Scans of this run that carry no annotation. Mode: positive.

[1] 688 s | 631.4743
631.4752;100%
331.2095;8%
353.1937;4%
313.2067;3%
354.1979;3%
302.2786;3%
205.0556;3%
188.0083;3%
325.1380;2%
193.0761;2%
516.4598;2%
331.1802;2%
225.0409;2%
226.0798;2%
284.0989;2%
306.1199;2%
479.1331;2%
598.9222;2%

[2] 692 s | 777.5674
777.5685;100%
184.0743;10%
136.0775;5%
395.2573;3%
474.1465;3%
446.2661;3%
503.4959;2%
212.1522;2%
312.7141;2%
725.3983;2%
417.2710;2%
338.1965;2%
392.1494;2%
339.2775;2%
163.1113;2%
229.1294;2%
472.7452;2%
186.0835;2%

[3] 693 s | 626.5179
623.0313;100%
624.0337;57%
289.9410;15%
393.9671;14%
476.9958;13%
541.0125;12%
476.0023;12%
169.1950;10%
622.0215;10%
478.9919;9%
333.9517;9%
540.0175;9%
542.0161;8%
477.9871;7%
352.9433;7%
457.0067;7%
117.0910;7%
301.2769;7%

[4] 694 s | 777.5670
777.5685;100%
184.0699;5%
387.8705;2%
581.3264;2%
129.0994;2%
393.2838;2%
183.1396;2%
297.0654;2%
473.1429;2%
157.1053;1%
349.2622;1%
170.2010;1%
219.9116;1%
541.2104;1%
149.0735;1%
281.9752;1%
321.1715;1%
339.2844;1%

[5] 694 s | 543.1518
543.1520;100%
225.0602;5%
479.1110;4%
301.0578;4%
504.2768;4%
255.1801;4%
313.1993;4%
361.0278;4%
263.0479;4%
306.9689;4%
358.0701;4%
227.0490;4%
353.6695;4%
359.0302;4%
435.3529;4%
224.1262;4%
196.8979;4%
226.9562;4%

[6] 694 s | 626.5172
623.0297;100%
624.0302;47%
541.0105;13%
559.0151;11%
213.2220;11%
478.9920;8%
477.9892;7%
291.9309;7%
169.1983;7%
113.1316;6%
266.9341;6%
479.9887;6%
185.9506;6%
543.0068;5%
542.0096;5%
623.1181;5%
191.1281;5%
622.0251;5%

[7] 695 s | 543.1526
543.1521;100%
363.0198;5%
302.0544;5%
362.0266;4%
225.0616;4%
191.1886;3%
497.1690;3%
206.9499;3%
283.0581;3%
433.0955;3%
541.2289;3%
163.1494;3%
541.6234;3%
190.0058;3%
226.0573;3%
339.1786;3%
381.0655;3%
149.0509;3%

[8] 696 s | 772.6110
184.0730;100%
258.2471;31%
177.1101;26%
772.6024;24%
257.2466;24%
133.0845;23%
213.2179;21%
301.2734;21%
169.1907;17%
279.1774;16%
175.0970;15%
472.2699;14%
214.2273;13%
447.3614;13%
301.1977;13%
239.2400;12%
382.2926;12%
295.1636;11%

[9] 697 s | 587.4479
587.4481;100%
299.1374;17%
300.1386;6%
558.0193;4%
301.1408;4%
331.2054;3%
245.1920;3%
475.9958;3%
299.2072;3%
431.2362;3%
223.0830;3%
348.1922;3%
404.3430;3%
559.0199;2%
524.5046;2%
59.9572;2%
308.8596;2%
178.0697;2%

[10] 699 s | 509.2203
509.2199;100%
177.1134;5%
314.0513;4%
507.3258;4%
194.9837;4%
265.1445;4%
104.9536;4%
133.0890;4%
278.9494;4%
392.9372;4%
417.1453;4%
428.3433;4%
378.4432;4%
407.0736;4%
309.9924;4%
368.7881;4%
391.0874;4%
385.0599;4%

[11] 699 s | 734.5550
184.0737;100%
734.5468;85%
185.0764;6%
150.8187;4%
713.1798;3%
301.2220;3%
314.2768;3%
442.4491;3%
674.6917;3%
439.3188;3%

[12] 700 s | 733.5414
733.5414;100%
184.0729;40%
178.1174;3%
528.1845;2%
185.0768;2%
505.7867;2%
623.6258;2%
284.8075;2%
186.0807;1%
427.2028;1%
127.0837;1%
210.0065;1%
114.1388;1%
660.5420;1%
333.1656;1%
406.7085;1%
124.9976;1%
225.1272;1%

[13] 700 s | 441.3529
441.3540;100%
125.9747;6%
149.0930;6%
315.1737;5%
184.0716;5%
303.8079;4%
217.9763;4%
188.0109;4%
403.8154;4%
77.9023;4%
97.9688;4%
184.0257;4%
381.2440;4%
170.9931;3%
273.9095;3%
141.9576;3%
180.0272;3%
268.1110;3%

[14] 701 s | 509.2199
509.2176;100%
327.1675;8%
253.1394;7%
155.1036;7%
136.0589;7%
267.9202;6%
273.9555;6%
425.0501;6%
239.2338;6%
470.2375;6%
233.1274;6%
201.9110;6%
331.2125;6%
272.0801;6%
300.0741;6%
305.9876;6%
359.2275;6%
199.1357;6%

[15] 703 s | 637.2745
581.2138;100%
393.0683;48%
337.0064;43%
582.2162;42%
525.1531;42%
637.2744;37%
526.1552;19%
147.1093;12%
469.0951;12%
239.0349;10%
338.0096;6%
470.0938;6%
394.0702;5%
583.2188;5%
295.0921;5%
395.0746;4%
413.0372;4%

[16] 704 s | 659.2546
659.2553;100%
327.2083;6%
391.1530;5%
158.9596;5%
316.7087;5%
189.1568;4%
263.0872;4%
458.1010;4%
351.2275;4%
281.1316;4%
317.9483;4%
569.3421;4%
483.7903;4%
531.9995;4%
167.0313;4%
493.2224;4%
500.8356;4%
176.0117;4%

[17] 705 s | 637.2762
581.2166;100%
393.0687;51%
337.0091;43%
525.1544;38%
582.2188;32%
637.2778;27%
147.1103;19%
526.1588;12%
469.0938;10%
394.0695;9%
239.0340;8%
338.0106;8%
295.0967;7%
583.2223;7%
527.1581;5%
470.1031;5%
189.1537;4%
141.0630;4%

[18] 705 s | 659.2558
659.2566;100%
136.0600;7%
420.8091;7%
381.3090;6%
561.3662;6%
325.1596;5%
423.2960;5%
556.9621;5%
621.4117;5%
240.0543;5%
422.7032;5%
184.0663;5%
363.9630;5%
533.2015;5%
361.1811;5%
526.1992;5%
128.9561;5%
212.1691;5%

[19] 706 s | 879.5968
879.5980;100%
184.0714;6%
284.8039;4%
129.1119;4%
247.1523;4%
259.2431;4%
636.9373;4%
791.8243;4%
568.9125;4%
608.1788;4%
225.1115;4%
351.1728;4%
454.1037;4%
124.0757;4%
177.1110;4%
702.3032;4%
214.2151;4%
733.2308;4%

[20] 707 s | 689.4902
689.4917;100%
184.0650;5%
185.0752;3%
361.2424;3%
472.6988;3%
311.1657;3%
301.0598;2%
486.2170;2%
424.9659;2%
686.3351;2%
495.5622;2%
365.8839;2%
200.9928;2%
454.9172;2%
687.1373;2%
274.1436;2%
572.1557;2%
293.7993;2%

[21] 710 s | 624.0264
622.0224;100%
539.9998;12%
477.9827;5%
558.0096;5%

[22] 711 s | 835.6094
835.6090;100%
129.1108;3%
184.0749;3%
191.9893;3%
717.3104;2%
591.0673;2%
302.8387;2%
735.5845;2%
215.1040;2%
169.1964;2%
301.0495;2%
138.0556;2%
198.1216;2%
484.4471;2%
645.3605;2%
124.0833;2%
335.9212;2%
639.4407;2%

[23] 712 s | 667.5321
622.0285;100%
169.1934;26%
213.2200;26%
133.0867;18%
301.2698;17%
623.0306;15%
540.0139;14%
170.1985;12%
338.1911;10%
623.1098;9%
134.0884;9%
275.1281;8%
232.0453;8%
308.1368;8%
174.9955;8%
213.9889;8%
557.2022;8%
442.3278;8%

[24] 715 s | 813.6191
184.0713;100%
169.1962;30%
301.2692;18%
213.2166;15%
127.1444;14%
432.8187;11%
174.9887;10%
214.2167;10%
231.1656;10%
133.0832;9%
632.4323;9%
175.0965;9%
376.7209;9%
177.1079;9%
151.0763;8%
245.0746;8%
309.1292;8%
127.8591;8%

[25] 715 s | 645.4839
645.4852;100%
470.0782;4%
420.2733;4%
582.1794;4%
341.9746;4%
342.8021;4%
641.9254;3%
397.0500;3%
433.9567;3%
186.0249;3%
453.2793;3%
153.9311;3%
310.1646;3%
519.7624;3%
163.9640;3%
170.0025;3%
443.2774;3%
560.0958;3%

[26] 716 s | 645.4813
645.4848;100%
641.0142;4%
504.7769;3%
642.4191;3%
231.9372;3%
174.9572;3%
638.6761;3%
321.7746;3%
369.1856;3%
175.1394;3%
429.1544;3%
162.9043;3%
352.2549;3%
634.0329;3%
522.3260;3%
641.9203;3%
379.0123;3%
521.1954;3%

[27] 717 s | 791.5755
791.5748;100%
184.0712;25%
605.5400;14%
606.5449;6%
123.0812;4%
359.9292;4%
107.9633;4%
222.9533;4%
260.1714;4%
541.5433;4%
457.8716;4%
232.1310;4%
257.2428;4%
341.2965;4%
353.2628;4%
631.8726;4%
121.1001;4%
515.6738;4%

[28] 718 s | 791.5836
791.5808;100%
184.0710;12%
605.5447;6%
185.0780;6%
606.5508;4%
603.5179;3%
221.0923;3%
789.6395;3%
413.1800;3%
104.1061;3%
125.0328;3%
239.0955;3%
155.0121;2%
768.1708;2%
133.0867;2%
274.9236;2%
371.2813;2%
444.9821;2%

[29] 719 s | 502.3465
502.3448;100%
499.3918;77%
500.3970;33%
356.2311;12%
227.1389;11%
328.9987;11%
233.0333;11%
333.1883;11%
339.2029;11%
452.0966;11%
149.0451;10%
169.9677;10%
342.1320;10%
493.0865;10%
119.9555;10%
343.8917;10%
458.3777;9%
160.8976;9%

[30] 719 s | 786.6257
184.0721;100%
185.0783;17%
603.5362;15%
117.0897;13%
131.1046;11%
133.0867;11%
169.1938;11%
403.3450;10%
177.1126;10%
786.6231;10%
666.4199;8%
257.2453;7%
605.5527;7%
635.3856;7%
124.9970;7%
404.3549;7%
348.9752;7%
301.2719;7%

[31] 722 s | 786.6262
184.0725;100%
605.5504;21%
603.5304;20%
170.1984;19%
185.0739;15%
257.2422;14%
177.1145;13%
267.2719;10%
415.4336;10%
570.0993;10%
217.1641;10%
193.1450;9%
162.9210;9%
196.0398;9%
227.0760;9%
724.8683;9%
125.1350;8%
422.0474;8%

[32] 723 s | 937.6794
937.6811;100%
305.9823;6%
365.1762;5%
177.1145;5%
259.0605;4%
552.5087;4%
107.0867;4%
333.2831;4%
646.0405;4%
385.9099;4%
166.0601;4%
256.1923;4%
723.6418;4%
375.9280;4%
498.4134;4%
184.8825;4%
561.6855;4%
129.1001;4%

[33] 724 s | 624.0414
622.0376;100%
540.0127;11%
558.0228;5%
477.9943;5%
393.9754;3%

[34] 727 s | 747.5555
747.5571;100%
184.0734;12%
605.5527;3%
120.0796;2%
185.0824;2%
529.2997;2%
179.0630;2%
142.9348;2%
238.0148;2%
124.0864;2%
139.0874;2%
269.0948;2%
185.1682;2%
279.2614;2%
363.1107;2%
402.9730;1%
469.3628;1%
622.0283;1%

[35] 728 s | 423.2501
174.9907;100%
359.2060;99%
173.0090;68%
170.9954;59%
158.9953;59%
189.0046;49%
341.1975;45%
199.0277;44%
131.0001;39%
191.0007;39%
181.0518;37%
184.9844;37%
167.0353;34%
176.9860;33%
156.9796;31%
185.0090;31%
145.0155;28%
187.0235;27%

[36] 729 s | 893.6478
893.6482;100%
519.2560;6%
441.2485;4%
267.1607;4%
257.2476;4%
184.0764;4%
514.5311;3%
460.3318;3%
158.9615;3%
651.3967;3%
301.2683;3%
719.4604;3%
323.2329;3%
497.2784;3%
581.7705;3%
692.3693;3%
214.2180;3%
355.1804;3%

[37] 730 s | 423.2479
189.0049;100%
158.9952;92%
174.9885;80%
185.0117;72%
170.9948;66%
184.9861;56%
181.0533;56%
173.0101;55%
359.2054;52%
195.0670;52%
341.1987;51%
130.9986;49%
160.9906;47%
199.0238;46%
116.9836;43%
157.0140;42%
177.0052;40%
98.9587;37%

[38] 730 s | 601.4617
601.4594;100%
437.7523;4%
364.1749;4%
245.9544;4%
498.2674;4%
232.9326;4%
333.2224;4%
599.7474;4%
280.1416;3%
360.8407;3%
414.7683;3%
301.1520;3%
122.0696;3%
441.1984;3%
443.2173;3%
169.1028;3%
555.6859;3%
330.7270;3%

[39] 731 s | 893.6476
893.6476;100%
157.1024;5%
117.1115;4%
386.0472;3%
766.2195;3%
286.1184;3%
310.2434;3%
131.1101;3%
519.2563;3%
294.8554;3%
565.1110;3%
580.7065;3%
622.7952;3%
699.1902;3%
864.7735;3%
145.1027;3%
486.2147;3%
889.7000;3%

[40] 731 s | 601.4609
601.4625;100%
448.6615;4%
491.3035;3%
378.2100;3%
301.1554;3%
268.0060;3%
539.7023;3%
500.4394;3%
273.9349;2%
343.2275;2%
258.9016;2%
598.5504;2%
135.1142;2%
179.0067;2%
426.1273;2%
345.1931;2%
141.0915;2%
201.0273;2%

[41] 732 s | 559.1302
559.1288;100%
557.4392;19%
301.0602;13%
357.0675;10%
225.0581;7%
287.0075;7%
356.0627;7%
359.0643;7%
300.0640;7%
224.0576;6%
358.0664;6%
299.0604;5%
302.0563;5%
268.9936;5%
286.0038;5%
226.0485;5%
223.0637;5%
227.0381;4%

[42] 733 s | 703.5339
184.0727;100%
703.5282;60%
339.2858;12%
125.0053;9%
338.1923;8%
339.1917;6%
185.0791;5%
359.2144;5%
357.2045;5%
341.1921;4%
455.3184;4%
152.0049;4%
437.7865;4%
140.9927;4%
127.9928;4%
159.9838;4%
188.0092;4%
184.0143;4%

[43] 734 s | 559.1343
559.1342;100%
557.4438;10%
225.0641;6%
223.0659;6%
227.0428;6%
358.0659;5%
357.0679;5%
281.0478;5%
288.0082;5%
285.0109;4%
283.0506;4%
359.0649;4%
224.0649;4%
287.0089;4%
355.0673;3%
299.0626;3%
356.0712;3%
266.9990;3%

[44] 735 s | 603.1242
601.4674;100%
603.1241;65%
601.5439;9%
601.1970;7%
156.9893;7%
430.3727;6%
317.8517;6%
402.9789;5%
406.7836;5%
187.1493;5%
193.0773;5%
468.6517;5%
493.0460;5%
124.9003;5%
228.0522;5%
389.8724;5%
422.8636;5%
503.6825;5%

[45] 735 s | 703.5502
703.5472;100%
184.0772;78%
185.0804;12%
338.2010;6%
339.2023;4%
125.0050;4%
336.1917;4%
115.9816;3%
357.2133;3%
86.0970;3%
167.7993;3%
421.1147;3%
159.0008;2%
269.1175;2%
202.0337;2%
352.7328;2%
175.7920;2%

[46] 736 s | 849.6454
849.6448;100%
519.2669;4%
257.2489;4%
184.0774;4%
662.6291;3%
162.9147;3%
182.0159;3%
415.1438;2%
58.9501;2%
663.0275;2%
838.0643;2%
123.1139;2%
297.0108;2%
377.3276;2%
353.2856;2%
568.2633;2%
278.2923;2%
404.3524;2%

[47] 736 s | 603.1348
601.4763;100%
603.1354;67%
420.9984;17%
430.3905;15%
333.1934;14%
281.0881;12%
139.0368;11%
513.5306;11%
98.9870;10%
149.1014;10%
567.3255;10%
307.9207;10%
568.2254;10%
186.1259;9%
195.0771;9%
562.5536;9%
326.2289;9%
601.2359;9%

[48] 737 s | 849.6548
849.6554;100%
184.0780;4%
661.6285;2%
128.1099;2%
233.1205;2%
265.1732;2%
177.1170;2%
796.3120;2%
460.1448;2%
461.7922;2%
314.1822;2%
642.8356;2%
262.0556;2%
497.3019;2%
107.1332;2%
149.0279;2%
329.1582;2%
780.4833;2%

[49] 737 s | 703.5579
703.5538;100%
184.0793;66%
339.3026;6%
185.0810;4%
338.2067;3%
340.2983;3%
374.2570;2%
357.2231;2%
323.1703;2%

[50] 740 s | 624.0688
622.0643;100%
540.0352;13%
558.0466;5%
478.0143;4%
393.9913;4%
476.0189;3%

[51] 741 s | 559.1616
557.4683;100%
559.1613;53%
225.0656;11%
287.0339;9%
224.0729;9%
270.0108;8%
223.0810;8%
300.0785;7%
478.3596;7%
283.0670;7%
135.0876;6%
203.8929;6%
319.7556;6%
358.0857;6%
467.0066;6%
270.1676;5%
311.0151;5%
311.9202;5%

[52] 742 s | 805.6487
805.6475;100%
184.0862;9%
284.0154;6%
272.1365;4%
213.2420;4%
366.1513;4%
177.1350;4%
146.9908;3%
327.2441;3%
441.7285;3%
240.1228;3%
632.0176;3%
185.0846;3%
342.7935;3%
513.2173;3%
259.2321;3%
646.2797;3%
540.4861;3%

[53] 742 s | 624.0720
622.0679;100%
540.0387;14%
558.0501;5%
478.0184;5%
476.0222;4%
393.9948;4%
624.0715;3%

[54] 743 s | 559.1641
557.4708;100%
559.1646;22%
357.0891;6%
479.3499;5%
314.1871;5%
434.7583;5%
269.0041;4%
289.1667;4%
206.0316;4%
261.0661;4%
125.9781;4%
299.9414;4%
519.0520;4%
139.9297;4%
199.0107;4%
225.0726;4%
286.0162;4%
436.1105;4%

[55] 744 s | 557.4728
557.4720;100%
355.0896;18%
356.0916;13%
357.0789;12%
300.0743;11%
286.0217;11%
223.0797;11%
225.0707;11%
213.0208;11%
301.0743;10%
497.3093;10%
299.0923;9%
361.0468;9%
115.9692;9%
256.9574;9%
277.1011;8%
286.1276;8%
493.3743;8%

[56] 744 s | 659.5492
659.5480;100%
384.9179;11%
520.5477;11%
136.0723;10%
502.5118;9%
371.1057;9%
521.5421;9%
166.1134;9%
301.1596;9%
359.2279;8%
269.1608;8%
359.2845;8%
408.9305;8%
264.2882;8%
322.1155;8%
159.9939;7%
313.9023;7%
198.9129;7%

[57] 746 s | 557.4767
557.4792;100%
357.0924;14%
356.0924;12%
185.0332;11%
285.0791;10%
235.0701;9%
554.9280;9%
298.3120;9%
301.2823;9%
308.1946;9%
416.8556;9%
169.0280;9%
432.7154;8%
176.1465;8%
453.3020;8%
509.3042;8%
514.8145;8%
234.0624;8%

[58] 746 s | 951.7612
951.7655;100%
120.0973;10%
302.3183;8%
712.7286;8%
184.0934;8%
419.4327;8%
117.0991;8%
399.9919;8%
872.4746;8%
170.1048;7%
948.7980;7%
274.2393;7%
437.1210;7%
401.9583;7%
772.0236;7%
136.0668;7%
474.2945;6%
625.7144;6%

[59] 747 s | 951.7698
951.7664;100%
646.3343;8%
212.8988;7%
286.0269;7%
339.2230;7%
346.1557;7%
162.1352;7%
166.0540;7%
243.1141;7%
823.3044;6%
823.4926;6%
321.9804;6%
791.3601;6%
629.8645;6%
165.1306;6%
540.1519;6%
603.5936;6%
851.2753;6%

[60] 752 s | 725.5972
542.5188;100%
667.5253;68%
666.5191;67%
543.5248;59%
725.5956;41%
146.9913;37%
184.0854;26%
668.5212;19%
185.0853;15%
520.5355;12%
542.5927;12%
337.2916;8%
364.2734;8%
234.2413;8%
443.1737;8%
414.2679;8%
668.9454;8%
180.1846;7%

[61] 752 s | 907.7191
907.7211;100%
184.0844;8%
305.9964;8%
104.1145;7%
393.9736;5%
685.4830;5%
621.2050;5%
290.0026;5%
574.3128;5%
394.2657;5%
565.1887;4%
265.0339;4%
191.0433;4%
580.1536;4%
805.4047;4%
402.7775;4%
583.1835;4%
860.6060;4%

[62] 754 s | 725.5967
666.5156;100%
542.5189;83%
146.9900;55%
725.5917;48%
543.5251;29%
667.5217;24%
184.0834;20%
502.5152;14%
544.5289;11%
168.9448;9%
149.1451;9%
595.9722;8%
137.1423;8%
364.8151;8%
225.0981;8%
467.7929;8%
523.5964;8%
260.0473;8%

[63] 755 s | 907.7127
907.7119;100%
305.9913;14%
621.2198;12%
389.7644;10%
525.4791;10%
283.0311;9%
220.1767;9%
800.4141;9%
234.0388;8%
464.7520;8%
104.1184;8%
497.2969;8%
768.4258;8%
292.1779;7%
299.9693;7%
325.9618;7%
669.2290;7%
355.9458;7%

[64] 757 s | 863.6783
863.6758;100%
666.5165;19%
184.0803;15%
725.5822;7%
284.0185;7%
726.5872;7%
264.2749;6%
266.3000;6%
144.0723;6%
288.0079;5%
297.0238;5%
284.3124;5%
589.2293;5%
675.6718;5%
520.5417;5%
185.0925;5%
394.2124;4%
677.6470;4%

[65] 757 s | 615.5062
615.5038;100%
299.0765;18%
301.0811;16%
300.0734;13%
161.0409;12%
375.2724;11%
184.0801;10%
294.1564;10%
612.9592;10%
481.0880;10%
178.1226;10%
274.8304;10%
371.1175;10%
475.2330;10%
320.9507;9%
263.0854;9%
282.0710;9%
149.0511;9%

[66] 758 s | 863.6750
863.6726;100%
666.5134;8%
725.5833;7%
184.0866;6%
302.2869;5%
522.5536;5%
587.1678;5%
138.0610;5%
544.5132;5%
282.2902;5%
540.9130;5%
264.2831;4%
605.6727;4%
675.6477;4%
270.8495;4%
542.5030;4%
604.5773;4%
223.1095;4%

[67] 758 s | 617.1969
617.1945;100%
615.5004;41%
540.0251;12%
478.0071;9%
301.0727;8%
558.0337;7%
282.0583;7%
283.0630;6%
225.0644;5%
223.0709;4%
285.0623;4%
494.0201;4%
303.1273;4%
357.0830;4%
287.9606;4%
511.6529;4%
83.8683;4%
297.0965;4%

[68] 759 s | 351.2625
184.0794;100%
264.2787;63%
125.0053;20%
265.2810;12%
256.2763;9%
185.0864;8%
349.1978;6%
230.1496;5%
166.0693;5%
237.2500;5%
308.1872;5%
184.1193;5%
124.0992;5%
186.0881;5%
293.2147;4%
84.0286;4%
199.2248;4%
107.0677;4%

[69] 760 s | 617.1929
617.1939;100%
615.4988;36%
540.0244;13%
478.0011;7%
301.0732;6%
476.0168;5%
413.9904;5%
558.0486;4%
223.0662;4%
281.0571;4%
300.0724;4%
147.0713;4%
283.0530;4%
361.0440;4%
302.0693;4%
228.0463;3%
354.9483;3%
374.2572;3%

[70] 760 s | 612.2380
299.0723;100%
281.0598;81%
223.0699;40%
282.0613;32%
300.0718;29%
297.0926;27%
149.0505;27%
355.0842;25%
147.0692;23%
167.0605;23%
225.0473;18%
356.0798;16%
239.1049;13%
301.0668;12%
359.0417;12%
283.0587;12%
415.0510;10%
224.0749;10%

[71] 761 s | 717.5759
264.2758;100%
717.5713;50%
184.0800;44%
518.5077;36%
252.2765;27%
265.2783;26%
536.5207;22%
282.2881;17%
698.5787;12%
283.2930;10%
300.2975;10%
538.5344;10%
519.5124;10%
253.2772;8%
247.2466;8%
699.5858;8%
506.5020;7%
556.5535;7%

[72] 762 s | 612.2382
299.0704;100%
281.0612;76%
300.0732;44%
223.0697;39%
301.0682;26%
285.0200;25%
341.0257;24%
356.0875;24%
149.0501;23%
297.0930;21%
355.0823;21%
283.0620;20%
287.0115;20%
326.9821;19%
224.0702;18%
341.0555;18%
225.0508;17%
150.0547;16%

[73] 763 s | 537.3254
537.3245;100%
497.2883;17%
388.7527;13%
535.3422;12%
313.8360;10%
415.1123;10%
268.9666;9%
307.0102;9%
290.9570;9%
491.7263;9%
518.3120;9%
406.7602;9%
289.1695;9%
223.1020;9%
239.8908;8%
342.1872;8%
191.9927;8%
326.0199;8%

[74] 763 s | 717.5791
264.2770;100%
184.0796;80%
717.5698;62%
518.5049;39%
536.5165;28%
252.2754;21%
520.5262;17%
698.5759;15%
185.0816;13%
282.2856;13%
265.2793;12%
538.5373;12%
521.5165;11%
506.5027;10%
339.3004;10%
556.5576;8%
107.0917;8%
247.2492;8%

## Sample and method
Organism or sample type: Homo sapiens
Acquired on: maXis
Run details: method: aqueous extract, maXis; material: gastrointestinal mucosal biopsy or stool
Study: Human dataset
